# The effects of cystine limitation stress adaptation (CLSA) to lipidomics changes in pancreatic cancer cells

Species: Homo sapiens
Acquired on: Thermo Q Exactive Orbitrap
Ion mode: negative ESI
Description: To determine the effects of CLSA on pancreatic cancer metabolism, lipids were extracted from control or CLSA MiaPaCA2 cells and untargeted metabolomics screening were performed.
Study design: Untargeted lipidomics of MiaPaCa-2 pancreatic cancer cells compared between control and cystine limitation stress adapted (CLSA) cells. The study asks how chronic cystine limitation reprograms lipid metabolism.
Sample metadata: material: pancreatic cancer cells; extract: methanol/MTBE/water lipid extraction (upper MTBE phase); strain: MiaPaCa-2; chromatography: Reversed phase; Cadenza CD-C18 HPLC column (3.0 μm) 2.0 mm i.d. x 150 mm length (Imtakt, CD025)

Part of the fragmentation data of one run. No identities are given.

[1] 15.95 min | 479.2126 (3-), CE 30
**very strong** 145.051,992.545,1346.051,528.889,1270.291,1022.361,1379.502,744.969,1123.329,715.232,461.295,786.377,99.046,457.490,596.794,503.082,214.796,117.508,238.777
**strong** 521.721

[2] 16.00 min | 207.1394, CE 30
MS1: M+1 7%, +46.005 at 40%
**very strong** 207.139
**strong** 162.984
**medium** 118.994,186.999
**weak** 163.004,103.921,166.993

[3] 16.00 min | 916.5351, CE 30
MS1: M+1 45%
**very strong** 112.987
**weak** 227.893

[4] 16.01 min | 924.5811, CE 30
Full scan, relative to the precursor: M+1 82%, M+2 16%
**very strong** 329.248
**strong** 327.233
**medium** 283.242,168.043
**weak** 78.959,330.251

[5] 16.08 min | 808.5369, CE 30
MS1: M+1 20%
**very strong** 83.051
**medium** 257.176,283.263,623.160,307.730,136.028,357.863,96.945,140.879,470.486,152.953,109.137

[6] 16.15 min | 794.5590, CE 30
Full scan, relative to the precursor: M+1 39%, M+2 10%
**very strong** 255.233
**strong** 271.228
**medium** 303.233

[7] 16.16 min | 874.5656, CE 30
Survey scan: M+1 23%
**very strong** 303.233,305.249
**strong** 301.218
**medium** 69.963,227.750,632.755,737.979,135.980,354.081,224.069,382.298,158.129

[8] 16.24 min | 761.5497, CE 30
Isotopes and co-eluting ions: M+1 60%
**very strong** 168.044
**strong** 701.527,78.959

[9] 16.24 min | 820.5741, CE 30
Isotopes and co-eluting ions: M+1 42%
**very strong** 281.248
**strong** 271.228
**medium** 283.264

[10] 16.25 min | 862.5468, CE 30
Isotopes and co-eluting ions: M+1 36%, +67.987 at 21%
**very strong** 112.987
**medium** 228.087,279.233,301.268,121.941,102.859

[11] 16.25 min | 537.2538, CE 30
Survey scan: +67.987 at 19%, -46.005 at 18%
**very strong** 68.958,68.960
**strong** 112.986,372.990,323.368
**medium** 375.815,515.127,267.718,61.988,489.151,269.978,453.331,264.224,65.984,87.009,304.818,196.168,234.125,137.988

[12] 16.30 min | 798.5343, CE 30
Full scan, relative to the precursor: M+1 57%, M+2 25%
**very strong** 277.217,253.217,68.936
**strong** 227.202,68.934,279.232
**medium** 281.248,303.234,198.200,444.431,266.983,659.313,451.475,128.946,136.988,500.692,357.181,64.030,433.078,182.999,533.604,57.987

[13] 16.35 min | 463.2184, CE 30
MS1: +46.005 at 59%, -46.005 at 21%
**very strong** 61.988,87.009
**strong** 57.034,273.133,136.960,127.041,397.686,373.772,97.067,180.086

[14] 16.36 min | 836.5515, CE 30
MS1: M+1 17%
**very strong** 301.217,267.233,329.248
**medium** 61.988,257.226,439.934,90.963,283.242,168.044,627.780,267.209,799.250,783.343,119.096,71.082,101.922,62.926,82.890

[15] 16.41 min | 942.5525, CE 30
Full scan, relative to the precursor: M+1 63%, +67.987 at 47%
**very strong** 112.987
**weak** 279.233

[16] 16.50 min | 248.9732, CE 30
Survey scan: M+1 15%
**very strong** 248.973
**medium** 112.987
**weak** 103.921,228.990

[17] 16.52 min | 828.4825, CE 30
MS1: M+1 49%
**very strong** 253.217,327.233
**strong** 283.243
**medium** 112.986,228.008,779.099,281.248,352.219,657.886,78.015,112.055,78.959,332.340,460.717,198.947

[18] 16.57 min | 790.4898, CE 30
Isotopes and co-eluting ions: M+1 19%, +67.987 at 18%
**very strong** 112.987
**weak** 253.217

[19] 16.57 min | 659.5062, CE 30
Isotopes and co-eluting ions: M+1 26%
**very strong** 168.044
**strong** 659.514,78.959

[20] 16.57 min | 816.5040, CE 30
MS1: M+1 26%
**very strong** 112.987
**medium** 228.087,61.988
**weak** 504.023

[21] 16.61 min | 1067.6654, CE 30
**very strong** 89.025,101.025,221.067,179.057,161.046
**strong** 143.036,113.025,119.036
**medium** 535.493,900.335,689.153,552.264,541.070,442.763,769.872,724.021,222.070,555.427,177.023,402.877,541.840,107.868,265.985,180.060,81.117,113.939,534.453,304.687

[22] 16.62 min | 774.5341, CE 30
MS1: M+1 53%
**very strong** 253.217

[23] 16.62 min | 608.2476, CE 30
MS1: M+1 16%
**very strong** 283.264

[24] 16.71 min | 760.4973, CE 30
**very strong** 253.217
**medium** 283.243,227.771,251.202,227.761,88.946,200.052,348.798,295.263

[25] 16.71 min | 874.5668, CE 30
**very strong** 279.233,303.233
**medium** 327.233,283.242,470.653,227.810,121.113,668.095,364.908,224.069,264.991,115.081,509.658,585.997,333.862,77.086,155.201,82.111,220.897,87.989,80.873,146.869
**weak** 269.856,98.037,86.883

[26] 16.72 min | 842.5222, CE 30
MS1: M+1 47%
**very strong** 112.987
**medium** 61.988
**weak** 253.217

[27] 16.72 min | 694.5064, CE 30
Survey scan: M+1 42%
**very strong** 255.233
**medium** 227.884
**weak** 152.997,227.202

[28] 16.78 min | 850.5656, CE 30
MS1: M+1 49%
**very strong** 253.217,329.249
**strong** 279.233
**medium** 303.233,330.252,168.044,285.258,224.070
**weak** 478.294

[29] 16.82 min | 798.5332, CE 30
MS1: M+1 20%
**very strong** 281.248
**strong** 70.077,303.234,227.202
**medium** 249.186,255.233,70.079,621.405,168.043,174.209,182.070,755.309,646.537,789.169,92.127,84.104,149.164,151.902,102.945,159.152

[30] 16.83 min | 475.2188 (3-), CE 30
**very strong** 145.051,524.621,886.945,933.418,446.377,258.142,950.980,756.928,625.745,165.548,214.073,124.077,280.664,146.527,206.640,128.235,203.333,141.290

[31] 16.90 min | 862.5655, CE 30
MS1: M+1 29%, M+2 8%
**very strong** 267.233
**medium** 327.233,283.243,268.236

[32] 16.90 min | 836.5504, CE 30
**very strong** 241.218
**medium** 69.967,327.233,283.243,168.043,229.197
**weak** 749.823,180.907,743.092,745.171

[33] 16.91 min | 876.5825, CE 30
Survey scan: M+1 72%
**very strong** 279.233
**strong** 329.249
**weak** 168.044,305.249

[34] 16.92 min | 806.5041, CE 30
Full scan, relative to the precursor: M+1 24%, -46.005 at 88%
**very strong** 152.997,255.233,327.233
**strong** 78.959,283.243
**medium** 379.739,217.167,199.774,355.034,244.971,130.002,279.132,292.217

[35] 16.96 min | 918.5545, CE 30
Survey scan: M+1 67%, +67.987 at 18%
**very strong** 112.987

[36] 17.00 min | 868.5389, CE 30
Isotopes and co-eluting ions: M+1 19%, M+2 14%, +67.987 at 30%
**very strong** 112.987

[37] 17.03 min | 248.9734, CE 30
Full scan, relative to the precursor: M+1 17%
**very strong** 248.974
**weak** 112.987,103.921,228.990

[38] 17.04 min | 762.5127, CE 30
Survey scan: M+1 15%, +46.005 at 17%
**very strong** 253.217,329.249
**medium** 140.013,279.233

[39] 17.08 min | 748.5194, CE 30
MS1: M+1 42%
**very strong** 253.218,227.202
**medium** 225.187,255.233,168.044

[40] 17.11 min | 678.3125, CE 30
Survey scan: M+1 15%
**very strong** 626.056,621.637,156.861,602.337,111.103,118.155,405.669,246.205

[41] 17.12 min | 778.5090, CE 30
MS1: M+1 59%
**very strong** 253.218,140.013,78.959
**strong** 283.243
**medium** 196.039,327.233,214.049,255.233,84.967,456.344,263.742,455.874,411.412,554.480,87.084,301.053,56.039,73.946

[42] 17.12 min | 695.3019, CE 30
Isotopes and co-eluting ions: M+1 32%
**very strong** 61.988

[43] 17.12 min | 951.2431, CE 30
**very strong** 165.042,223.029,91.023
**medium** 149.010,93.002,894.986,332.837,365.143,344.079,137.917,66.078,233.819,164.112,231.016,79.953

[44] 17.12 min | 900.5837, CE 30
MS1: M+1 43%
**very strong** 303.233
**strong** 329.249
**medium** 87.010,895.209,684.206,659.378,641.077,285.259,438.787,176.802,149.982,152.996,565.869,164.152

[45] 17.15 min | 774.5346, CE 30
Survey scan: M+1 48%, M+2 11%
**very strong** 253.217
**strong** 279.233,227.202
**weak** 168.044

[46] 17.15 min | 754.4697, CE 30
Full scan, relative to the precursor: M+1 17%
**very strong** 253.218

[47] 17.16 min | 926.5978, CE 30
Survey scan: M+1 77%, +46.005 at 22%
**very strong** 331.264
**strong** 69.080,327.233,69.082
**medium** 329.249,283.242,224.070,71.962
**weak** 387.261,484.934,168.044,324.914,250.180,91.012,78.979

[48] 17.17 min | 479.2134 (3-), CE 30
**very strong** 1233.163,148.626,170.116,145.051,258.909,1118.492,588.330,657.117,987.410,523.570,773.014,111.343,262.077,166.441,161.362

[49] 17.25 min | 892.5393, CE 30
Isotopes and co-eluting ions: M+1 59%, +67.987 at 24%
**very strong** 112.987

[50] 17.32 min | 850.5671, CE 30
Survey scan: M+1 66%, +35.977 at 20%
**very strong** 281.249,301.218,303.233
**strong** 279.233,253.217,257.228
**medium** 168.044,329.249,69.964,506.324
**weak** 224.070,255.233,259.243,78.959,112.987,69.966

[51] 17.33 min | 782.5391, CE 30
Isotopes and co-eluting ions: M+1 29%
**very strong** 303.233
**medium** 259.243,418.275,514.341,436.285,469.552,576.005,743.385,112.860,524.410,108.871,219.042
**weak** 73.961,118.030
